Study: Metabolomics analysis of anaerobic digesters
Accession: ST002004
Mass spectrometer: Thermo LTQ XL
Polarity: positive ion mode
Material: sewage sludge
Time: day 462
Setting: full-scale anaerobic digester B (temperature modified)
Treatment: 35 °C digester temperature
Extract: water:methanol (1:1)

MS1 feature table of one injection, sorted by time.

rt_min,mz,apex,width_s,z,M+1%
0.10,59.060,1.6e5,8,-,-
0.13,268.096,1.9e4,10,-,-
0.13,212.820,1.1e4,7,-,-
0.13,111.066,9.6e3,16,-,-
0.16,60.044,3.3e5,7,-,-
0.16,286.107,1.5e4,26,-,-
0.16,325.073,1.2e4,16,-,-
0.18,114.091,1.1e4,8,-,-
0.19,326.068,9.8e3,12,-,-
0.21,60.044,2.6e5,6,-,-
0.22,96.921,8.7e3,7,-,-
0.24,60.044,3.0e5,6,-,-
0.24,165.113,8.8e3,10,-,-
0.29,130.159,1.1e5,39,-,-
0.30,74.096,1.1e5,12,-,-
0.37,59.060,1.6e5,15,-,-
0.37,277.960,3.1e4,17,-,-
0.37,180.977,1.8e4,10,-,-
0.37,262.929,1.1e4,10,-,-
0.38,60.044,3.0e5,13,-,-
0.38,260.934,8.0e4,14,-,-
0.40,358.241,1.2e4,7,-,-
0.40,380.337,9.5e3,7,-,-
0.41,268.103,1.9e5,9,1,6
0.41,330.209,1.7e5,5,1,10
0.41,344.225,8.4e4,5,1,18
0.41,316.194,4.1e4,6,1,11
0.41,351.139,9.5e3,6,-,-
0.43,269.103,9.4e3,10,-,-
0.45,590.480,2.0e4,6,1,36
0.45,576.465,1.6e4,6,1,41
0.45,604.495,1.2e4,6,-,-
0.48,634.507,4.1e4,5,1,36
0.48,620.491,2.6e4,4,1,38
0.48,648.523,2.1e4,5,-,-
0.48,468.388,1.4e4,6,-,-
0.49,74.096,9.9e4,20,-,-
0.51,105.042,8.4e3,12,-,-
0.54,536.436,1.8e5,6,1,38
0.54,427.378,1.3e5,5,1,21
0.54,535.430,1.6e4,4,-,-
0.54,481.276,1.5e4,4,-,-
0.56,377.214,2.4e4,4,-,-
0.56,89.079,1.1e4,18,-,-
0.56,133.027,1.1e4,8,-,-
0.57,228.962,8.5e3,12,-,-
0.57,118.086,8.0e3,21,-,-
0.59,368.028,1.8e4,14,-,-
0.59,270.279,1.1e4,4,-,-
0.60,333.300,2.8e4,6,1,18
0.60,322.186,1.3e4,5,-,-
0.60,568.427,9.0e3,6,-,-
0.60,336.201,9.0e3,4,-,-
0.60,372.274,8.4e3,6,-,-
0.60,310.241,8.2e3,6,-,-
0.62,60.044,2.7e5,16,-,-
0.62,308.170,5.9e4,5,-,-
0.62,291.143,3.8e4,5,-,-
0.62,227.127,1.0e4,8,-,-
0.62,394.207,9.0e3,6,-,-
0.63,566.549,2.5e4,5,1,38
0.63,350.326,2.2e4,7,-,-
0.63,319.284,1.7e4,6,-,-
0.63,377.326,1.1e4,12,-,-
0.63,364.342,9.3e3,8,-,-
0.63,580.565,8.4e3,5,-,-
0.65,540.534,8.1e4,5,1,42
0.65,554.549,5.6e4,6,1,35
0.65,526.518,4.0e4,5,1,38
0.65,568.565,3.4e4,6,1,45
0.65,512.503,3.2e4,5,1,25
0.65,552.533,2.2e4,5,-,-
0.65,538.518,2.2e4,6,-,-
0.65,336.311,2.1e4,6,-,-
0.65,249.206,2.1e4,5,-,-
0.65,520.507,2.0e4,4,-,-
0.65,123.092,8.9e3,10,-,-
0.65,391.341,8.7e3,8,-,-
0.65,548.538,8.7e3,5,-,-
0.67,432.238,6.3e4,4,-,-
0.67,415.211,5.0e4,4,-,-
0.67,83.060,2.2e4,10,-,-
0.67,235.154,1.1e4,4,-,-
0.67,622.612,9.2e3,4,-,-
0.67,100.112,9.0e3,12,-,-
0.68,474.247,3.9e4,4,-,-
0.68,445.233,2.4e4,3,-,-
0.68,582.544,2.3e4,7,1,41
0.68,609.592,2.2e4,5,1,41
0.68,394.353,2.0e4,8,-,-
0.68,581.560,1.3e4,4,-,-
0.68,408.368,1.3e4,11,-,-
0.68,216.159,1.3e4,5,-,-
0.68,265.107,9.2e3,5,-,-
0.68,612.592,8.9e3,6,-,-
0.68,183.078,8.3e3,6,-,-
0.70,380.337,2.7e4,5,-,-
0.70,363.310,1.5e4,5,-,-
0.70,209.153,1.3e4,10,-,-
0.70,596.560,1.2e4,7,-,-
0.70,314.093,1.2e4,5,-,-
0.71,570.544,1.9e5,5,1,36
0.71,584.560,1.3e5,5,1,34
0.71,556.529,6.8e4,5,1,38
0.71,228.196,4.4e4,6,1,11
0.71,598.576,2.6e4,5,1,37
0.71,542.514,2.4e4,5,1,38
0.71,458.347,2.1e4,6,-,-
0.71,568.530,1.3e4,6,1,50
0.71,235.190,8.9e3,4,-,-
0.71,352.306,8.5e3,5,-,-
0.71,286.106,8.3e3,13,-,-
0.73,333.206,8.5e4,4,1,13
0.73,224.186,6.4e4,6,-,-
0.73,237.102,2.7e4,6,-,-
0.73,221.174,1.4e4,5,-,-
0.73,214.180,1.3e4,3,-,-
0.73,229.141,1.1e4,5,-,-
0.73,298.274,1.1e4,4,-,-
0.73,554.514,9.9e3,10,-,-
0.73,105.042,9.8e3,12,-,-
0.73,682.634,9.0e3,6,-,-
0.74,207.159,3.4e5,4,1,8
0.74,438.379,3.4e4,5,-,-
0.74,243.170,2.2e4,3,-,-
0.74,452.394,1.7e4,5,-,-
0.74,279.216,1.7e4,4,-,-
0.74,266.196,1.1e4,5,-,-
0.76,144.982,5.9e4,6,-,-
0.76,424.363,4.8e4,4,-,-
0.76,324.238,3.5e4,5,-,-
0.76,159.043,3.5e4,8,-,-
0.76,231.159,3.2e4,5,-,-
0.76,498.363,2.9e4,5,-,-
0.76,249.170,2.5e4,4,-,-
0.76,440.322,2.5e4,5,-,-
0.76,146.980,2.3e4,5,-,-
0.76,142.016,2.0e4,5,-,-
0.76,335.279,8.1e3,7,-,-
0.77,382.280,4.3e4,5,-,-
0.77,502.373,2.7e4,3,-,-
0.77,556.404,1.8e4,7,-,-
0.77,227.164,1.7e4,4,-,-
0.77,396.333,1.1e4,5,-,-
0.77,310.222,9.2e3,5,-,-
0.77,286.121,8.5e3,20,-,-
0.77,289.201,8.3e3,4,-,-
0.79,251.185,3.4e5,4,-,-
0.79,295.227,2.7e5,3,-,-
0.79,64.015,2.2e5,6,-,-
0.79,311.222,1.8e5,5,-,-
0.79,293.211,1.6e5,3,-,-
0.79,193.143,1.5e5,4,-,-
0.79,269.211,6.6e4,4,-,-
0.79,526.431,5.7e4,3,-,-
0.79,468.389,3.8e4,4,-,-
0.79,309.206,3.7e4,3,-,-
0.79,482.405,3.7e4,4,-,-
0.79,273.167,3.0e4,4,-,-
0.79,496.419,2.1e4,4,-,-
0.79,317.247,1.4e4,5,-,-
0.79,143.106,1.3e4,5,-,-
0.80,515.243,1.5e5,3,-,-
0.80,272.258,1.5e5,4,-,-
0.80,288.253,5.3e4,4,-,-
0.80,512.415,4.7e4,6,-,-
0.80,400.290,4.5e4,3,-,-
0.80,114.091,4.1e4,4,-,-
0.80,244.190,4.0e4,3,-,-
0.80,223.154,2.7e4,5,-,-
0.80,268.097,2.6e4,7,-,-
0.80,289.162,1.7e4,5,-,-
0.80,194.774,1.5e4,6,-,-
0.80,66.150,1.5e4,4,-,-
0.80,95.060,9.3e3,11,-,-
0.82,258.242,2.1e5,4,-,-
0.82,319.227,3.9e4,4,-,-
0.82,326.378,3.6e4,4,-,-
0.82,114.091,2.4e4,14,-,-
0.82,301.216,2.2e4,4,-,-
0.82,110.060,1.8e4,4,-,-
0.82,308.096,1.5e4,5,-,-
0.82,317.212,1.3e4,5,-,-
0.82,372.259,1.1e4,4,-,-
0.82,540.410,8.7e3,6,-,-
0.83,60.044,3.6e5,9,-,-
0.83,406.202,2.9e5,4,1,19
0.83,287.117,7.0e4,7,-,-
0.83,118.086,2.8e4,9,-,-
0.85,165.109,3.0e4,7,-,-
0.85,304.299,2.3e4,4,-,-
0.85,316.211,2.3e4,4,-,-
0.85,368.425,1.5e4,4,-,-
0.85,192.141,1.4e4,5,-,-
0.86,274.273,1.0e4,5,-,-
0.88,123.091,1.2e5,8,-,-
0.88,358.368,3.6e4,6,1,15
0.88,101.071,3.0e4,6,-,-
0.89,124.086,2.6e4,10,-,-
0.91,88.075,1.3e5,7,-,-
0.91,227.175,5.0e4,7,-,-
0.91,356.352,2.0e4,6,-,-
0.91,192.141,1.2e4,4,-,-
0.92,74.096,1.1e5,22,-,-
0.92,83.060,4.0e4,5,-,-
0.92,330.336,2.0e4,11,-,-
0.94,334.295,1.2e4,6,-,-
0.94,286.119,1.1e4,6,-,-
0.97,328.321,1.2e4,11,-,-
0.97,168.068,9.3e3,16,-,-
0.98,118.086,1.2e4,5,-,-
1.04,88.075,2.0e5,8,-,-
1.04,83.060,5.9e4,21,-,-
1.04,217.104,3.6e4,26,-,-
1.06,177.043,3.2e5,6,-,-
1.06,711.070,2.2e5,85,-,-
1.06,717.061,9.9e4,99,1,5
1.06,232.043,1.7e4,11,-,-
1.06,195.125,9.3e3,10,-,-
1.07,287.116,2.5e4,12,-,-
1.09,195.122,3.1e5,15,-,-
1.09,158.153,8.0e3,56,-,-
1.11,212.149,4.1e4,45,-,-
1.14,117.054,8.1e3,30,-,-
1.18,88.075,2.2e5,7,-,-
1.23,713.067,2.7e5,90,-,-
1.23,74.096,9.4e4,32,-,-
1.23,340.047,6.7e4,89,-,-
1.23,287.044,4.7e4,40,-,-
1.23,336.053,4.1e4,72,-,-
1.23,719.058,4.1e4,97,-,-
1.23,127.050,3.2e4,17,-,-
1.23,88.063,1.6e4,15,-,-
1.23,289.041,1.5e4,26,-,-
1.23,101.071,1.1e4,13,-,-
1.23,424.363,9.4e3,35,-,-
1.23,716.060,9.4e3,44,-,-
1.23,144.138,8.7e3,20,-,-
1.24,122.096,9.5e3,21,-,-
1.24,354.285,8.9e3,10,-,-
1.26,151.096,5.6e4,38,-,-
1.26,165.113,1.2e4,13,-,-
1.26,81.033,1.0e4,9,-,-
1.26,81.044,9.8e3,47,-,-
1.27,243.097,2.4e4,26,-,-
1.27,287.116,1.9e4,18,-,-
1.29,709.073,1.0e5,85,-,-
1.29,181.037,5.8e4,14,-,-
1.29,283.049,4.5e4,52,-,-
1.29,230.046,2.0e4,16,-,-
1.29,105.090,8.9e3,5,-,-
1.29,90.060,8.2e3,16,-,-
1.30,394.352,1.2e4,31,-,-
1.32,124.087,1.4e4,18,-,-
1.33,95.060,9.0e3,27,-,-
1.35,196.126,2.0e4,34,-,-
1.35,288.110,1.4e4,11,-,-
1.35,89.059,9.1e3,12,-,-
1.36,59.060,2.4e5,16,-,-
1.36,168.122,3.6e4,32,-,-
1.38,141.066,9.2e3,16,-,-
1.39,438.378,1.5e4,55,-,-
1.39,114.091,1.4e4,17,-,-
1.39,229.082,9.7e3,18,-,-
1.39,286.118,9.5e3,9,-,-
1.39,285.031,8.5e3,12,-,-
1.41,179.040,3.1e5,30,-,-
1.41,342.044,3.3e4,34,-,-
1.41,721.055,1.3e4,37,-,-
1.41,344.041,8.3e3,9,-,-
1.42,165.113,9.0e3,12,-,-
1.44,175.096,6.5e4,31,-,-
1.44,210.133,3.5e4,32,-,-
1.44,496.421,1.1e4,14,-,-
1.44,81.988,1.1e4,10,-,-
1.44,296.135,8.7e3,18,-,-
1.44,377.326,8.3e3,43,-,-
1.46,215.089,1.1e4,27,-,-
1.47,134.081,1.0e4,17,-,-
1.47,113.034,8.9e3,16,-,-
1.50,81.988,1.1e4,11,-,-
1.52,245.076,2.1e4,21,-,-
1.53,60.044,1.7e5,4,-,-
1.53,287.115,1.8e4,17,-,-
1.53,193.107,1.5e4,42,-,-
1.55,195.122,3.3e5,33,-,-
1.55,142.016,2.3e4,40,-,-
1.59,159.043,3.3e4,44,-,-
1.62,165.113,1.1e4,17,-,-
1.62,660.048,8.2e3,18,-,-
1.70,79.989,2.1e5,5,-,-
1.70,458.347,1.8e4,10,-,-
1.70,482.404,1.7e4,59,-,-
1.70,287.116,1.6e4,15,-,-
1.70,288.111,1.1e4,5,-,-
1.72,81.987,1.3e4,7,-,-
1.72,354.284,8.6e3,12,-,-
1.73,715.064,1.9e5,84,-,-
1.73,88.063,1.2e4,16,-,-
1.73,196.067,8.1e3,33,-,-
1.75,338.050,8.8e4,84,-,-
1.75,285.046,7.2e4,66,-,-
1.75,194.069,1.1e4,6,-,-
1.75,712.066,1.1e4,27,-,-
1.78,79.989,2.2e5,5,-,-
1.78,83.060,2.2e4,10,-,-
1.79,502.373,8.1e3,60,-,-
1.81,123.092,1.8e4,5,-,-
1.81,452.393,8.3e3,50,-,-
1.82,64.015,2.4e5,7,-,-
1.84,59.060,2.5e5,5,-,-
1.84,60.044,2.2e5,11,-,-
1.84,370.295,1.2e4,24,-,-
1.84,259.115,1.1e4,39,-,-
1.85,141.066,8.5e3,39,-,-
1.87,95.024,8.6e3,23,-,-
1.91,287.116,1.8e4,6,-,-
1.93,79.989,2.5e5,10,-,-
1.93,144.982,3.3e4,47,-,-
1.93,81.044,1.2e4,19,-,-
1.93,82.052,9.3e3,44,-,-
1.93,710.069,9.0e3,7,-,-
1.94,261.130,1.9e4,63,-,-
1.94,714.063,1.3e4,49,-,-
1.94,286.118,9.4e3,10,-,-
1.94,165.109,8.0e3,75,-,-
1.96,88.075,1.3e5,18,-,-
2.00,256.175,6.4e4,85,-,-
2.00,136.061,4.7e4,16,-,-
2.00,165.113,1.2e4,12,-,-
2.00,168.065,1.1e4,31,-,-
2.00,252.113,1.0e4,12,-,-
2.02,266.124,4.7e4,34,-,-
2.03,79.989,2.9e5,5,-,-
2.03,60.044,2.3e5,5,-,-
2.05,59.060,2.4e5,12,-,-
2.05,64.015,2.4e5,18,1,2
2.10,240.152,1.2e4,51,-,-
2.10,83.060,1.2e4,9,-,-
2.11,232.043,1.9e4,41,-,-
2.13,177.043,2.2e5,9,-,-
2.13,88.063,1.1e4,13,-,-
2.13,731.999,8.3e3,56,-,-
2.14,199.180,1.2e4,77,-,-
2.14,122.096,9.9e3,23,-,-
2.14,735.995,9.3e3,16,-,-
2.16,79.989,2.8e5,5,-,-
2.16,239.149,1.3e5,77,-,-
2.16,81.988,1.1e4,14,-,-
2.17,83.060,1.9e4,13,-,-
2.17,287.116,1.9e4,19,-,-
2.17,114.091,1.4e4,36,-,-
2.17,101.071,8.3e3,6,-,-
2.19,252.103,1.0e4,19,-,-
2.19,272.170,8.0e3,10,-,-
2.20,234.040,1.1e4,16,-,-
2.22,257.178,8.3e3,64,-,-
2.23,79.989,3.5e5,11,-,-
2.23,64.015,2.7e5,5,-,-
2.23,60.044,2.6e5,9,-,-
2.25,59.060,2.6e5,5,-,-
2.25,242.284,5.1e4,29,1,18
2.25,165.113,9.8e3,6,-,-
2.26,252.113,1.3e4,19,-,-
2.26,285.032,8.8e3,46,-,-
2.28,712.066,1.3e4,10,-,-
2.29,219.122,2.4e4,56,-,-
2.34,59.060,2.4e5,6,-,-
2.34,64.015,2.4e5,7,-,-
2.34,60.044,2.3e5,6,-,-
2.34,105.042,8.0e3,23,-,-
2.37,254.159,4.3e4,60,-,-
2.39,79.989,3.3e5,10,1,1
2.39,83.060,1.8e4,10,-,-
2.39,82.052,8.8e3,12,-,-
2.39,105.042,8.8e3,20,-,-
2.42,287.116,1.9e4,17,-,-
2.43,64.015,2.6e5,8,-,-
2.43,60.044,2.5e5,7,-,-
2.45,252.104,1.1e4,4,-,-
2.48,165.113,9.5e3,16,-,-
2.52,137.045,3.0e5,7,-,-
2.52,733.997,9.2e3,34,-,-
2.55,164.110,2.1e5,40,-,-
2.55,252.102,1.3e4,10,-,-
2.55,279.159,1.1e4,33,-,-
2.55,112.895,9.8e3,9,-,-
2.57,287.116,1.6e4,7,-,-
2.59,60.044,2.7e5,6,-,-
2.59,136.061,1.0e5,23,-,-
2.59,83.060,2.4e4,12,-,-
2.60,64.015,2.8e5,6,-,-
2.62,145.096,1.4e4,13,-,-
2.63,114.091,1.3e4,39,-,-
2.66,79.989,3.7e5,9,-,-
2.66,123.091,4.2e4,40,-,-
2.69,59.060,2.5e5,7,-,-
2.69,200.901,8.6e3,41,-,-
2.71,158.153,9.5e3,61,-,-
2.72,287.117,1.9e4,28,-,-
